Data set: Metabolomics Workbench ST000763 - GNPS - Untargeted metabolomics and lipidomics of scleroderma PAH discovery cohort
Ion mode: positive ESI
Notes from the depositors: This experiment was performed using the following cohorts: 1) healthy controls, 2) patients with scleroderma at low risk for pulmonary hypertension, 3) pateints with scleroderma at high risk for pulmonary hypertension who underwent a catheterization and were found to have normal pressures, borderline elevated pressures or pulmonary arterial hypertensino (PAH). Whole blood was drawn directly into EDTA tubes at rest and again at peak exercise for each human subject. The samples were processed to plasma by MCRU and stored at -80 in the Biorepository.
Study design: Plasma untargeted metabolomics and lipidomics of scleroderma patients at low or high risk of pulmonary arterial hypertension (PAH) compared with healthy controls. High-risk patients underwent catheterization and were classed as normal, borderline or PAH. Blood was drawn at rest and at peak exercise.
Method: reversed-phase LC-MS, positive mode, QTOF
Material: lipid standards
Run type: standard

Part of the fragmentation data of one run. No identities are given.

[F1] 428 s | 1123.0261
ions <- data.frame(Mz = c(571.511, 574.518, 575.520, 575.538, 576.511, 847.249, 847.271, 1031.857, 1061.393, 1063.362, 1123.025),
  RelativeIntensity = c(14, 74, 7, 11, 10, 11, 100, 14, 42, 9, 50))

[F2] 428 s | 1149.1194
ions <- data.frame(Mz = c(264.263, 264.271, 516.507, 534.524, 552.536, 597.579, 597.607, 1104.078, 1130.160, 1149.132),
  RelativeIntensity = c(3, 2, 7, 100, 79, 5, 7, 18, 3, 11))

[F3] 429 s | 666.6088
ions <- data.frame(Mz = c(88.113, 100.114, 115.085, 126.968, 219.177, 302.154, 350.215, 350.243, 515.419, 535.527, 551.492, 579.295, 618.462, 631.525, 631.544, 631.574, 648.473, 648.605, 666.604),
  RelativeIntensity = c(24, 3, 1, 1, 4, 1, 2, 1, 1, 1, 6, 2, 1, 3, 7, 2, 3, 3, 100))

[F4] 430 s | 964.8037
ions <- data.frame(Mz = c(413.266, 574.518, 784.578, 860.606, 947.590, 964.801),
  RelativeIntensity = c(18, 100, 3, 4, 2, 57))

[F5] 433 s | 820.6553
ions <- data.frame(Mz = c(184.074, 762.600, 820.655),
  RelativeIntensity = c(13, 100, 20))

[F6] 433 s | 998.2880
ions <- data.frame(Mz = c(221.083, 281.051, 297.088, 341.029, 355.067, 355.084, 371.097, 371.115, 429.078, 429.102, 445.111, 445.128, 503.101, 519.143, 519.166, 720.541, 963.239, 963.265, 998.288),
  RelativeIntensity = c(2, 5, 3, 9, 19, 2, 15, 4, 9, 4, 8, 4, 5, 1, 3, 1, 2, 9, 100))

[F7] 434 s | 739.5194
ions <- data.frame(Mz = c(445.209, 543.179, 556.503, 568.211, 568.230, 579.536, 580.517, 581.190, 586.223, 599.202, 604.385, 629.263, 715.466, 737.173, 739.530),
  RelativeIntensity = c(2, 7, 2, 3, 1, 43, 1, 2, 19, 7, 2, 1, 2, 1, 100))

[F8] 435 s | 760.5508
ions <- data.frame(Mz = c(179.990, 184.072, 432.221, 445.207, 463.213, 468.788, 488.251, 492.347, 569.201, 579.536, 603.898, 625.420, 628.252, 628.278, 671.301, 715.449, 715.475, 717.453, 739.033, 758.463, 758.499, 760.549),
  RelativeIntensity = c(1, 2, 1, 3, 1, 1, 1, 9, 1, 30, 4, 3, 1, 3, 4, 4, 2, 1, 5, 1, 3, 100))

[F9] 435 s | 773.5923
ions <- data.frame(Mz = c(184.074, 492.346, 579.536, 601.515, 725.513, 762.602, 763.613, 773.592),
  RelativeIntensity = c(19, 3, 5, 12, 15, 100, 2, 19))

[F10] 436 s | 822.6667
ions <- data.frame(Mz = c(184.073, 185.076, 580.541, 721.553, 762.499, 763.603, 764.606, 784.584, 822.661),
  RelativeIntensity = c(10, 3, 3, 2, 2, 12, 100, 2, 22))

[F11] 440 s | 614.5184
ions <- data.frame(Mz = c(55.057, 83.087, 100.113, 133.088, 238.968, 252.984, 266.997, 281.017, 295.027, 309.045, 309.088, 327.293, 369.360, 429.237, 451.216, 473.267, 489.057, 521.260, 532.340, 549.315, 549.339, 551.303, 554.319, 563.345, 579.373, 597.383, 597.447, 614.517),
  RelativeIntensity = c(1, 1, 28, 1, 1, 1, 1, 4, 1, 1, 1, 1, 1, 1, 4, 5, 1, 1, 12, 1, 1, 1, 2, 6, 6, 2, 2, 100))

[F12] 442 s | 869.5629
ions <- data.frame(Mz = c(579.532, 601.516, 725.509, 784.582, 869.560),
  RelativeIntensity = c(3, 6, 12, 72, 100))

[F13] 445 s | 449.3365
ions <- data.frame(Mz = c(59.063, 449.338),
  RelativeIntensity = c(60, 100))

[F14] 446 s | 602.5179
ions <- data.frame(Mz = c(88.076, 88.114, 133.084, 602.515),
  RelativeIntensity = c(2, 47, 2, 100))

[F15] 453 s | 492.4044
ions <- data.frame(Mz = c(60.084, 100.115, 101.105, 101.109, 102.128, 251.044, 269.150, 307.114, 363.172, 391.283, 399.070, 409.213, 419.226, 419.245, 475.299, 492.409),
  RelativeIntensity = c(2, 3, 3, 5, 100, 9, 3, 25, 54, 2, 8, 2, 14, 6, 48, 55))

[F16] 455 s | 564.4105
ions <- data.frame(Mz = c(120.974, 174.981, 174.993, 192.992, 273.187, 361.187, 361.214, 491.412, 547.343, 547.390, 564.419),
  RelativeIntensity = c(6, 10, 5, 5, 4, 99, 7, 5, 8, 100, 34))

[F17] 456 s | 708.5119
ions <- data.frame(Mz = c(439.198, 495.268, 551.329, 607.389, 663.455, 708.507),
  RelativeIntensity = c(4, 17, 20, 29, 73, 100))

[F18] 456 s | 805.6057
ions <- data.frame(Mz = c(143.154, 414.265, 716.464, 743.446, 745.443, 745.503, 745.548, 805.599),
  RelativeIntensity = c(100, 4, 2, 20, 5, 20, 4, 43))

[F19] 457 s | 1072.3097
ions <- data.frame(Mz = c(207.036, 221.084, 266.998, 281.052, 297.079, 341.017, 355.071, 371.101, 415.030, 429.089, 445.120, 503.108, 519.141, 577.127, 593.150, 1037.269, 1072.307),
  RelativeIntensity = c(1, 1, 1, 4, 1, 3, 14, 14, 1, 9, 9, 5, 2, 2, 1, 11, 100))

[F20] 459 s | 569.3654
ions <- data.frame(Mz = c(509.217, 569.365),
  RelativeIntensity = c(7, 100))

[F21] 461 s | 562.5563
ions <- data.frame(Mz = c(82.065, 88.112, 252.270, 264.266, 282.282, 292.297, 562.548),
  RelativeIntensity = c(4, 15, 13, 69, 13, 14, 100))

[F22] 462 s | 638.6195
ions <- data.frame(Mz = c(59.062, 59.065, 74.099, 102.129, 311.291, 537.378),
  RelativeIntensity = c(12, 25, 100, 12, 70, 83))

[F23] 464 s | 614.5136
ions <- data.frame(Mz = c(83.085, 100.114, 103.042, 133.080, 177.116, 252.971, 267.004, 281.011, 281.026, 295.019, 295.042, 309.047, 309.087, 371.230, 429.228, 451.234, 473.270, 521.265, 532.340, 549.304, 563.322, 563.355, 579.369, 597.447, 614.517),
  RelativeIntensity = c(2, 22, 1, 2, 1, 6, 3, 7, 2, 3, 1, 4, 2, 1, 3, 1, 2, 1, 6, 1, 4, 8, 15, 8, 100))

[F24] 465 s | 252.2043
ions <- data.frame(Mz = c(84.082, 101.068, 102.130, 117.070, 126.066, 150.026, 150.102, 151.048, 151.083, 151.091, 168.075, 168.114, 169.099, 210.122, 210.159, 235.092, 235.171, 252.206),
  RelativeIntensity = c(5, 8, 9, 4, 39, 13, 2, 5, 5, 2, 15, 85, 2, 11, 79, 9, 100, 64))

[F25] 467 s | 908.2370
ions <- data.frame(Mz = c(207.033, 223.062, 266.992, 281.049, 297.081, 299.059, 341.013, 355.068, 371.103, 429.092, 445.122, 445.147, 447.100, 503.098, 519.140, 519.166, 521.118, 908.243),
  RelativeIntensity = c(1, 3, 2, 4, 2, 1, 6, 19, 21, 9, 12, 1, 2, 2, 2, 1, 1, 100))

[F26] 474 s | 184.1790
ions <- data.frame(Mz = c(59.062, 82.998, 84.081, 85.031, 85.044, 97.071, 101.010, 101.109, 101.950, 111.012, 124.024, 124.072, 125.111, 125.941, 142.089, 143.054, 143.065, 184.182),
  RelativeIntensity = c(11, 30, 24, 2, 1, 3, 15, 43, 3, 2, 13, 1, 2, 3, 2, 9, 3, 100))

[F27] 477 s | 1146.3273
ions <- data.frame(Mz = c(221.084, 223.064, 266.998, 281.051, 295.104, 297.081, 341.017, 355.070, 369.122, 371.101, 415.036, 429.088, 445.120, 503.106, 519.138, 577.126, 651.140, 1095.263, 1111.286, 1146.325),
  RelativeIntensity = c(1, 1, 1, 5, 1, 1, 4, 16, 1, 14, 1, 14, 11, 5, 2, 1, 1, 1, 13, 100))

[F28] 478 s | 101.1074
ions <- data.frame(Mz = c(55.057, 56.060, 59.064, 83.089, 84.090, 101.109),
  RelativeIntensity = c(7, 9, 41, 2, 11, 100))

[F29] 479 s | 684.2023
ions <- data.frame(Mz = c(73.048, 147.065, 207.032, 221.084, 266.999, 281.051, 295.105, 324.987, 341.017, 355.069, 400.986, 429.088, 445.119, 475.000, 489.061, 684.203),
  RelativeIntensity = c(1, 2, 3, 5, 3, 4, 2, 1, 23, 14, 2, 33, 1, 1, 1, 100))

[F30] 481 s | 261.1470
ions <- data.frame(Mz = c(54.989, 59.063, 96.957, 98.976, 99.979, 109.101, 140.002, 140.964, 141.006, 141.042, 142.035, 157.017, 158.993, 159.032, 159.970, 159.997, 160.034, 200.019, 200.059, 200.965, 201.002, 201.019, 201.029, 201.063, 219.124, 220.094, 242.949, 242.974),
  RelativeIntensity = c(3, 3, 3, 100, 23, 3, 27, 4, 20, 5, 6, 3, 17, 25, 3, 33, 18, 4, 4, 7, 5, 6, 6, 19, 5, 5, 5, 8))

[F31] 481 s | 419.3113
ions <- data.frame(Mz = c(57.074, 59.064, 71.087, 84.080, 85.104, 88.112, 127.149, 149.025, 194.943, 232.975, 275.164, 280.931, 293.163, 293.175, 296.963, 298.930, 314.967, 336.156, 340.952, 358.937, 358.983, 359.044, 359.209, 377.133, 377.206, 401.382, 402.331, 419.312),
  RelativeIntensity = c(10, 8, 20, 10, 17, 18, 18, 83, 9, 10, 13, 8, 13, 21, 11, 8, 8, 11, 11, 23, 21, 15, 9, 18, 15, 9, 13, 100))

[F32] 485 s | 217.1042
ions <- data.frame(Mz = c(98.976, 157.025, 158.010, 217.103),
  RelativeIntensity = c(41, 15, 8, 100))

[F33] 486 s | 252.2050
ions <- data.frame(Mz = c(57.073, 88.111, 101.060, 102.129, 108.055, 109.044, 123.042, 126.065, 149.027, 150.029, 150.065, 151.085, 168.111, 169.104, 169.964, 177.059, 179.105, 210.080, 210.112, 210.128, 210.161, 210.182, 217.130, 235.120, 235.170, 235.204, 252.207),
  RelativeIntensity = c(2, 2, 22, 6, 4, 13, 7, 60, 9, 18, 3, 11, 63, 9, 2, 4, 13, 23, 4, 3, 58, 4, 4, 11, 64, 3, 100))

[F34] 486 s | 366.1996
ions <- data.frame(Mz = c(88.111, 201.042, 265.164, 279.094, 306.957, 314.927, 349.291, 366.199),
  RelativeIntensity = c(32, 16, 2, 100, 3, 3, 3, 41))

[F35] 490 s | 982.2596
ions <- data.frame(Mz = c(223.064, 266.995, 281.052, 297.079, 299.070, 341.021, 355.070, 371.100, 415.056, 429.091, 445.122, 503.104, 519.136, 521.113, 595.137, 982.255),
  RelativeIntensity = c(1, 1, 5, 2, 1, 6, 17, 19, 1, 10, 13, 3, 3, 1, 1, 100))

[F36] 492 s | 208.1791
ions <- data.frame(Mz = c(58.070, 77.041, 88.114, 92.027, 96.052, 105.028, 105.069, 106.964, 107.046, 107.063, 121.084, 122.981, 124.085, 125.938, 149.058, 149.103, 166.047, 166.094, 166.130, 166.142, 166.965, 171.963, 173.091, 191.112),
  RelativeIntensity = c(6, 2, 9, 5, 7, 19, 10, 5, 5, 5, 3, 5, 100, 6, 69, 12, 13, 13, 43, 30, 17, 3, 13, 41))

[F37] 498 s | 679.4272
ions <- data.frame(Mz = c(399.116, 455.182, 511.243, 567.306, 581.539, 623.369, 679.430),
  RelativeIntensity = c(4, 15, 100, 41, 5, 39, 84))

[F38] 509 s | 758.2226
ions <- data.frame(Mz = c(147.065, 207.032, 221.084, 266.999, 281.050, 295.103, 326.966, 341.017, 355.070, 415.036, 429.088, 503.106, 741.192, 758.220),
  RelativeIntensity = c(2, 2, 4, 1, 18, 1, 1, 9, 6, 6, 9, 13, 1, 100))

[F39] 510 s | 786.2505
ions <- data.frame(Mz = c(208.002, 579.546, 601.527, 699.506, 786.253),
  RelativeIntensity = c(2, 1, 1, 1, 100))

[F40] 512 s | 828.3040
ions <- data.frame(Mz = c(88.113, 220.179, 243.081, 257.090, 351.130, 714.104, 768.376, 828.305),
  RelativeIntensity = c(37, 5, 2, 5, 4, 2, 7, 100))

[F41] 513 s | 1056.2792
ions <- data.frame(Mz = c(223.062, 266.996, 281.050, 297.080, 341.017, 355.070, 371.101, 415.033, 429.087, 445.120, 503.105, 519.137, 1056.274),
  RelativeIntensity = c(1, 1, 3, 1, 4, 12, 16, 1, 8, 11, 2, 2, 100))

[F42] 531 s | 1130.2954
ions <- data.frame(Mz = c(266.998, 281.051, 297.082, 341.018, 355.071, 371.101, 429.089, 445.120, 503.107, 519.138, 1130.296),
  RelativeIntensity = c(1, 2, 1, 3, 9, 15, 6, 10, 1, 2, 100))

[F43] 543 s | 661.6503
ions <- data.frame(Mz = c(346.337, 360.352, 626.613, 644.618, 661.650),
  RelativeIntensity = c(7, 7, 100, 2, 13))

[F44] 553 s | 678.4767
ions <- data.frame(Mz = c(360.351, 361.357, 362.358, 363.364, 580.540, 641.628, 642.635, 643.637, 660.638),
  RelativeIntensity = c(3, 5, 5, 3, 4, 6, 22, 100, 2))

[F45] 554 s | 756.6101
ions <- data.frame(Mz = c(337.241, 397.291, 416.312, 636.545, 696.586, 756.607),
  RelativeIntensity = c(18, 2, 1, 1, 38, 100))

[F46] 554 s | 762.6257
ions <- data.frame(Mz = c(184.073, 680.618, 702.610),
  RelativeIntensity = c(29, 100, 3))

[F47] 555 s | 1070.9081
ions <- data.frame(Mz = c(413.266, 414.269, 680.621, 1070.900),
  RelativeIntensity = c(100, 2, 97, 98))

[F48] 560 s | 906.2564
ions <- data.frame(Mz = c(147.064, 207.032, 221.087, 267.000, 281.052, 295.106, 341.018, 355.070, 415.035, 415.053, 429.089, 503.110, 889.242, 906.260),
  RelativeIntensity = c(1, 1, 4, 1, 5, 1, 5, 13, 1, 1, 19, 2, 3, 100))

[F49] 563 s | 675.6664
ions <- data.frame(Mz = c(360.352, 640.629, 675.666),
  RelativeIntensity = c(15, 100, 10))

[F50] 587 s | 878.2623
ions <- data.frame(Mz = c(207.030, 221.083, 223.063, 266.999, 281.051, 297.081, 341.017, 355.069, 371.101, 429.088, 445.119, 503.091, 503.114, 519.132, 878.256),
  RelativeIntensity = c(4, 2, 9, 11, 21, 10, 18, 59, 50, 28, 23, 2, 6, 4, 100))

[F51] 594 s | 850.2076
ions <- data.frame(Mz = c(544.747, 545.755, 546.759, 547.768, 548.771, 549.783, 550.795, 608.862, 609.867, 610.872, 611.881, 612.875, 613.888, 730.414, 790.444, 815.662, 850.214),
  RelativeIntensity = c(1, 15, 18, 16, 13, 6, 1, 2, 17, 12, 7, 2, 1, 4, 2, 4, 100))
